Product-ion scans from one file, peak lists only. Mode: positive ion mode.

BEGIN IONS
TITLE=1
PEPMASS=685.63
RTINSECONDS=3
667.415 999
429.213 586
617.065 500
668.542 407
624.943 367
616.104 341
549.277 262
626.502 247
639.988 233
625.735 217
627.079 214
666.629 213
489.395 201
652.490 201
411.111 197
535.215 193
627.666 193
597.522 178
END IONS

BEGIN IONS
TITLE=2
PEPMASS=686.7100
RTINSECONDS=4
627.562 999
667.752 718
628.546 627
669.562 505
619.124 497
625.474 483
641.346 469
626.811 432
668.586 359
617.474 329
629.589 315
604.059 308
550.243 297
618.217 290
605.268 284
616.589 249
519.282 244
333.370 230
END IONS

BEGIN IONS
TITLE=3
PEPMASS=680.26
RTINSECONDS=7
661.456 999
660.539 480
621.472 425
647.570 324
505.453 271
662.465 266
619.398 244
611.242 222
491.366 162
617.492 134
618.491 129
635.571 122
597.364 94
423.246 88
373.321 87
633.497 82
450.375 72
646.632 72
END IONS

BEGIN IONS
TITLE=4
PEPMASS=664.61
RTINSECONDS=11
607.320 999
608.330 340
551.248 198
552.202 111
647.217 34
END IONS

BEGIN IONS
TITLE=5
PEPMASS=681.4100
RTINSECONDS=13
663.355 999
662.455 186
613.142 139
621.420 138
647.619 90
649.531 74
622.459 69
661.534 67
664.489 65
624.464 65
599.091 63
648.617 62
623.267 62
375.283 60
619.641 58
636.541 49
611.714 46
635.559 45
END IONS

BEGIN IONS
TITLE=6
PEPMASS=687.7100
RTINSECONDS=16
669.550 999
627.471 791
628.637 661
619.212 648
629.606 609
668.486 504
605.106 458
670.577 397
643.544 303
610.826 278
642.652 275
523.246 258
600.735 248
599.265 248
641.731 224
618.149 190
431.247 189
630.383 184
END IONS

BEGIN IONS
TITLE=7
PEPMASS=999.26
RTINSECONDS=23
685.552 999
979.776 788
939.952 550
980.859 440
938.994 381
686.552 368
981.863 295
953.723 252
931.266 190
937.909 170
929.271 143
940.906 141
909.902 115
952.998 114
930.503 74
954.864 71
965.682 66
941.909 34
END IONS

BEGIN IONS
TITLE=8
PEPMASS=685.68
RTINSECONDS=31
667.610 999
625.655 544
626.524 486
617.084 422
627.580 413
603.114 404
429.105 401
668.580 318
628.515 276
640.625 268
599.164 257
615.765 237
639.277 221
616.446 216
548.931 200
429.936 181
655.495 155
652.466 149
END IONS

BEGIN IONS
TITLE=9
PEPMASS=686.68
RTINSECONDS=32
627.624 999
669.444 805
667.517 630
616.891 493
629.585 408
626.908 388
625.280 386
641.585 361
639.378 354
668.498 322
618.421 310
535.276 304
643.328 301
617.571 255
619.533 225
628.483 201
603.045 195
653.852 193
END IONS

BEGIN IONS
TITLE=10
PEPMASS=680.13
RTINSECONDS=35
661.395 999
660.534 384
662.510 358
647.568 294
621.391 261
619.438 254
622.454 200
611.173 198
620.539 195
505.436 177
617.538 142
618.458 129
648.507 126
491.434 119
643.516 118
635.473 117
646.554 116
597.351 113
END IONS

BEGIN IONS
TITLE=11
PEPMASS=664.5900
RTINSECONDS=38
607.334 999
608.317 318
551.275 197
552.197 117
647.337 30
END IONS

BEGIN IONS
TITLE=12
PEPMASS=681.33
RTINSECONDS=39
663.469 999
662.435 464
661.508 398
621.485 358
647.571 304
619.553 213
649.491 205
622.582 196
505.493 171
613.008 166
623.589 164
648.548 158
612.092 141
423.308 118
375.190 110
491.381 107
620.626 100
635.513 92
END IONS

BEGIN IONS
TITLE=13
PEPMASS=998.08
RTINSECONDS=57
685.595 999
979.822 536
938.900 350
937.921 348
978.699 291
939.970 280
977.885 272
980.847 262
936.912 252
928.342 227
929.475 184
686.587 170
928.903 165
935.923 162
930.177 134
951.908 132
940.864 118
691.452 93
END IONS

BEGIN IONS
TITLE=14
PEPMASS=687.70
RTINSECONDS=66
669.393 999
619.152 896
627.491 667
629.481 520
628.625 500
668.360 363
618.044 313
599.485 311
670.401 268
605.128 256
625.615 255
626.447 228
643.613 205
641.560 188
656.585 187
630.516 184
642.744 178
537.223 175
END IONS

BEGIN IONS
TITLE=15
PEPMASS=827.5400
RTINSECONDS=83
571.427 999
767.633 506
809.728 417
807.827 378
569.576 315
769.756 311
768.674 288
808.723 263
543.534 256
552.539 226
572.561 204
573.540 184
599.534 183
545.497 178
757.945 164
795.633 150
781.710 144
557.591 138
END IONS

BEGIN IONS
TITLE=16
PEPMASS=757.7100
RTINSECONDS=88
697.419 999
698.639 294
738.635 224
739.604 212
699.614 137
507.441 90
419.289 79
712.595 76
689.269 56
713.726 53
573.513 51
523.442 36
645.450 35
685.636 33
551.454 27
331.318 21
END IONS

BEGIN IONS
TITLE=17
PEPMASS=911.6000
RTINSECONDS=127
893.849 999
851.813 960
843.177 699
852.842 664
891.895 620
909.760 605
892.833 599
853.744 554
865.769 494
842.074 356
849.818 313
823.802 300
627.547 267
850.919 250
894.818 227
866.779 185
655.723 146
850.369 134
END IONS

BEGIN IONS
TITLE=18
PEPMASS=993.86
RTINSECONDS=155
685.540 999
975.775 570
686.541 480
925.156 409
933.724 371
935.935 297
973.950 280
947.675 181
934.753 111
976.774 75
974.774 75
856.958 74
955.909 35
924.273 34
END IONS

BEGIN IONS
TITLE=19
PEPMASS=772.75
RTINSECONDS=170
753.680 999
685.465 801
713.675 778
683.601 316
727.501 300
711.626 271
754.515 245
517.404 171
715.579 171
714.544 167
755.400 166
507.544 157
543.454 131
729.544 105
523.316 81
545.685 73
467.411 72
495.589 72
END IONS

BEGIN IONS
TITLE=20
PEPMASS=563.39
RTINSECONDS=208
545.437 999
505.397 746
544.458 672
504.458 516
494.267 474
495.293 380
503.409 342
487.525 290
531.383 213
502.384 208
517.447 208
501.505 201
447.293 201
519.423 175
518.401 173
475.425 157
391.345 156
546.484 149
END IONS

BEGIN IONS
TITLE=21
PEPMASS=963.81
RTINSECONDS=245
685.515 999
895.353 369
661.682 219
945.734 201
946.770 117
686.504 111
894.117 99
944.825 94
903.633 82
881.182 82
943.954 54
905.593 47
904.409 47
827.091 26
919.909 26
894.636 23
END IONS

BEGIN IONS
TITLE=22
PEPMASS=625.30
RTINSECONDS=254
513.387 999
375.264 833
607.506 593
437.336 576
287.220 537
606.467 487
553.317 426
271.096 392
593.517 305
391.328 287
557.054 281
567.356 273
347.236 252
419.317 248
243.247 241
555.956 202
331.234 199
565.488 195
END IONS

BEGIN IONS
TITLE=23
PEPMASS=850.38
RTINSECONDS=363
831.595 999
781.041 814
577.545 542
685.480 513
830.674 487
549.599 444
832.649 373
790.761 234
767.111 214
789.599 205
791.638 198
804.642 146
816.638 134
575.591 100
813.773 81
781.727 56
713.091 47
595.636 45
END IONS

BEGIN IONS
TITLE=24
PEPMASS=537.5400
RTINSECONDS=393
425.266 999
287.139 416
519.322 415
469.168 336
518.398 281
479.359 235
477.386 234
271.117 209
520.340 204
331.187 193
199.133 191
455.217 187
478.393 182
426.211 180
468.184 170
493.342 159
476.345 158
465.364 158
END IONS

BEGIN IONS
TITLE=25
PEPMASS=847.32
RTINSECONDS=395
827.514 999
828.703 509
787.748 478
829.645 380
595.457 300
589.472 299
575.518 213
657.643 200
813.655 190
603.683 188
547.547 177
507.498 169
757.720 140
801.544 113
785.727 109
375.316 100
639.496 84
800.776 81
END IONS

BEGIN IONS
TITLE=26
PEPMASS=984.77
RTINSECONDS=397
685.526 999
925.807 726
965.846 498
966.848 473
967.793 470
924.829 435
915.304 409
686.547 381
916.168 299
917.037 263
927.775 175
923.956 170
964.909 144
907.958 95
926.861 93
677.593 79
903.091 39
983.091 38
END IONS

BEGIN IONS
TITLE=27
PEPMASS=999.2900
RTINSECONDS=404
685.555 999
939.893 372
929.191 324
335.209 303
979.712 288
686.616 286
937.981 240
938.941 225
980.827 217
931.121 185
982.098 169
940.989 158
930.191 152
915.278 152
953.905 143
937.226 132
981.556 122
916.424 99
END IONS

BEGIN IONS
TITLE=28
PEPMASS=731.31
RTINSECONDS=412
671.645 999
713.582 926
711.652 888
712.593 792
673.635 564
663.260 499
672.634 431
699.648 379
669.698 378
670.586 358
475.407 346
687.434 334
685.751 312
649.176 235
683.544 205
447.426 175
641.593 174
686.606 154
END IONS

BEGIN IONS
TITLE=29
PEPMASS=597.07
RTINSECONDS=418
435.247 999
509.376 151
436.213 148
453.264 143
579.328 124
409.255 121
537.285 82
529.221 57
578.353 53
528.169 46
510.372 43
551.445 42
538.452 41
539.429 41
514.971 40
565.443 39
577.545 28
561.413 27
END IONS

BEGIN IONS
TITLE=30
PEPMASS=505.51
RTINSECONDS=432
487.376 999
447.282 984
486.394 558
437.147 548
446.336 452
445.393 388
488.368 313
417.322 293
448.354 281
461.384 258
473.329 235
443.381 197
429.276 188
416.281 188
460.389 179
459.313 177
282.200 170
423.178 147
END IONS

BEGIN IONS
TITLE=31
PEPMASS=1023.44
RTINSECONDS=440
1005.867 999
965.895 408
685.528 384
955.309 384
963.865 214
963.321 111
965.048 98
1003.867 96
1005.043 93
979.909 43
END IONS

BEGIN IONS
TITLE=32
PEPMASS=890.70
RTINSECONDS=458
728.426 999
729.497 396
702.518 139
746.455 87
802.527 67
871.727 64
703.521 59
821.128 41
870.796 41
803.534 37
747.575 36
872.660 32
830.731 29
831.595 28
685.498 26
829.269 22
END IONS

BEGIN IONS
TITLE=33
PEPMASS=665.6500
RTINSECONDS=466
608.295 999
552.292 195
609.330 180
607.338 146
647.377 78
553.239 39
551.227 37
648.359 28
646.715 28
END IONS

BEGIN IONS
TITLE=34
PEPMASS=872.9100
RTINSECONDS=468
853.431 999
854.755 894
803.336 638
855.760 611
813.476 498
812.656 473
811.761 430
615.598 388
814.075 347
685.588 306
854.051 299
804.472 242
827.633 202
789.197 199
587.510 160
814.734 140
617.545 133
783.814 127
END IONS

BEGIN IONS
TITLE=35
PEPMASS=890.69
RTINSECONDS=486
728.385 999
729.384 398
702.492 134
802.511 75
703.510 75
746.459 74
871.616 60
872.722 48
821.196 45
830.833 42
747.507 39
803.588 35
870.753 35
822.245 30
831.713 28
873.792 28
685.595 27
END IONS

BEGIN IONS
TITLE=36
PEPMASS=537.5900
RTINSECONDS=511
425.205 999
519.328 519
287.165 465
271.242 231
518.344 210
426.302 207
199.131 189
331.273 162
477.281 160
479.318 156
469.240 153
465.395 151
478.378 142
468.137 116
455.078 115
303.248 114
493.357 111
243.190 109
END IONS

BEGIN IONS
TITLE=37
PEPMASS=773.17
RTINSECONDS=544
713.601 999
755.641 928
753.657 686
754.690 652
517.523 476
685.556 441
705.096 428
727.566 410
711.738 402
545.541 394
704.214 390
715.601 321
714.704 320
531.545 238
741.572 234
712.635 219
728.536 214
515.521 202
END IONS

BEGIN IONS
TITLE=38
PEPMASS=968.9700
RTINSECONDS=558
949.860 999
951.727 453
908.999 444
949.013 439
909.781 235
899.180 203
923.546 192
923.042 141
924.130 131
907.953 115
921.909 60
910.818 58
671.545 56
966.909 56
901.182 55
END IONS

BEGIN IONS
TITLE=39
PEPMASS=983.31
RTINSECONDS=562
965.839 999
923.859 839
685.549 719
925.948 556
915.085 462
964.895 427
924.922 423
963.851 400
913.181 369
914.145 329
922.960 324
921.929 297
671.598 293
686.585 283
847.057 158
906.000 149
901.134 112
937.814 102
END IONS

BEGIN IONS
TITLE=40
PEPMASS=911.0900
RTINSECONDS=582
851.729 999
893.742 827
891.723 729
841.190 616
892.816 518
853.790 467
852.961 458
865.706 458
849.742 304
850.773 233
843.083 227
842.131 171
685.543 129
773.268 115
627.639 113
821.774 80
827.137 75
759.137 68
END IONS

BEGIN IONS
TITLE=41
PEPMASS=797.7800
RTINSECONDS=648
779.555 999
739.679 524
523.531 495
729.102 363
780.647 360
738.692 334
543.480 310
737.506 282
551.553 266
537.590 254
753.801 220
778.641 212
728.230 203
740.693 173
752.678 152
685.553 141
661.139 140
569.536 139
END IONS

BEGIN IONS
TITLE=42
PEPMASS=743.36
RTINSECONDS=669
725.581 999
683.544 769
685.603 764
675.169 523
684.673 483
724.657 250
697.706 207
681.627 166
655.642 148
726.594 137
699.590 121
711.516 96
682.404 89
465.356 79
515.550 76
607.100 74
661.407 65
700.502 51
END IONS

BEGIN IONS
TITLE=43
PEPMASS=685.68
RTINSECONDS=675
667.231 999
668.228 675
627.351 548
617.130 436
428.885 378
641.567 309
626.503 282
639.133 277
547.977 270
625.634 258
549.113 219
439.276 203
618.018 199
403.339 198
430.154 185
342.240 173
597.309 160
347.235 158
END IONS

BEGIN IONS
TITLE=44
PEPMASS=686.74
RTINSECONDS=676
627.395 999
669.461 683
625.578 520
605.129 413
668.407 407
639.331 369
629.423 340
573.356 334
628.428 302
667.422 263
603.179 252
429.261 242
585.611 241
610.036 231
617.252 219
355.314 210
641.542 201
430.147 201
END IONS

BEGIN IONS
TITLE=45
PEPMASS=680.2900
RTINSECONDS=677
661.315 999
647.486 287
662.480 261
611.048 256
621.508 248
660.403 229
620.565 215
619.510 203
505.487 160
623.376 145
663.462 143
618.495 133
597.210 129
423.355 125
646.558 112
648.543 112
591.483 99
491.337 95
END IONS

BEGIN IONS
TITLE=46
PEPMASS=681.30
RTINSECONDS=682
663.495 999
621.517 833
662.463 768
661.532 693
647.557 645
623.539 455
648.599 434
423.392 317
505.463 307
619.575 280
491.417 278
649.549 274
622.480 270
617.503 232
599.225 216
635.499 202
611.860 154
620.463 152
END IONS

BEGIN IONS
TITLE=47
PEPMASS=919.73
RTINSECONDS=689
851.273 999
900.939 822
849.875 804
901.760 726
859.676 685
899.741 558
836.342 516
782.135 477
850.473 466
858.679 456
857.900 412
836.994 379
900.364 371
873.682 370
686.593 352
860.712 330
639.600 302
861.678 289
END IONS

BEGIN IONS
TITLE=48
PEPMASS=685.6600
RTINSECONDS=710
667.347 999
627.661 868
640.941 595
429.049 590
668.452 495
626.657 490
616.936 450
666.381 352
598.761 344
639.399 343
625.410 300
430.059 242
654.453 217
597.439 206
624.343 205
549.074 195
341.348 192
520.768 190
END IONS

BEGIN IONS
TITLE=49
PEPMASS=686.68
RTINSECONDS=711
627.611 999
626.782 798
669.597 659
667.624 580
641.608 461
668.862 445
629.904 424
639.302 390
619.111 355
625.262 317
668.269 300
629.383 275
609.039 257
666.969 240
341.150 238
628.613 236
379.255 230
625.811 223
END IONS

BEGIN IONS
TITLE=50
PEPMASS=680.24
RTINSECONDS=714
661.367 999
662.438 408
621.498 368
647.522 262
620.540 256
610.850 230
660.513 196
619.387 180
373.277 169
623.371 168
663.413 145
596.988 137
617.583 127
648.351 113
648.898 106
423.364 104
505.413 92
622.586 89
END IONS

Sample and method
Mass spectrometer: LTQ FT
Study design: Mouse embryo tissue sections at embryonic day 12.5 or 15.5 were analysed by nanoDESI mass spectrometry with data-dependent MS/MS. Different embryonic regions (spinal cord, motor pool, limb, abdomen, trunk) and solvents were sampled, covering phospholipids and small metabolites.
Method: nanoDESI, m/z 500-2000
Run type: blank
Data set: mouse embryo tissue section nanoDESI data dependent collection
